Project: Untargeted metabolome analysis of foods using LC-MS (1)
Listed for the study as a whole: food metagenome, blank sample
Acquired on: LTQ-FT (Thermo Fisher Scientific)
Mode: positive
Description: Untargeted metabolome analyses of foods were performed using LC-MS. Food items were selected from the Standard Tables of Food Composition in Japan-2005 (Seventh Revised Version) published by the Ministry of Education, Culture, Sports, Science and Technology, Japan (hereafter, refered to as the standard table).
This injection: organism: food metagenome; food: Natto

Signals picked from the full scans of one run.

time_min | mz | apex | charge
25.65 | 405.270 | 2.4e5 | -
25.65 | 451.258 | 2.4e5 | -
25.65 | 690.552 | 2.1e5 | -
25.67 | 203.138 | 2.1e5 | -
25.70 | 690.533 | 2.4e5 | -
25.70 | 354.202 | 2.1e5 | -
25.77 | 219.134 | 3.2e5 | 1
25.77 | 613.812 | 2.4e5 | -
25.79 | 690.521 | 2.6e5 | -
25.79 | 613.800 | 2.5e5 | -
25.79 | 207.112 | 2.4e5 | -
25.79 | 789.165 | 1.9e5 | -
25.82 | 384.212 | 2.0e5 | -
25.84 | 437.260 | 2.7e5 | 1
25.87 | 331.165 | 3.7e5 | 1
25.87 | 219.134 | 3.0e5 | 1
25.87 | 468.281 | 2.4e5 | 1
25.89 | 695.419 | 4.9e5 | -
25.95 | 690.545 | 2.5e5 | -
25.97 | 690.563 | 2.0e5 | -
25.99 | 659.371 | 5.1e5 | 1
26.02 | 613.821 | 2.5e5 | -
26.12 | 613.808 | 2.0e5 | -
26.12 | 690.528 | 2.0e5 | -
26.19 | 534.240 | 6.3e5 | 1
26.22 | 690.542 | 2.0e5 | -
26.22 | 613.818 | 1.9e5 | -
26.24 | 166.086 | 5.7e5 | -
26.27 | 454.170 | 4.2e5 | 1
26.38 | 494.234 | 2.3e5 | 1
26.45 | 459.244 | 2.3e5 | 1
26.53 | 316.186 | 3.0e5 | 1
26.55 | 635.314 | 2.0e5 | 1
26.58 | 295.129 | 2.1e5 | -
26.60 | 335.676 | 2.0e5 | -
26.72 | 246.145 | 2.4e5 | -
26.76 | 261.144 | 3.8e5 | -
26.83 | 433.193 | 3.1e5 | -
26.85 | 360.213 | 3.5e5 | 1
26.90 | 246.145 | 3.8e5 | -
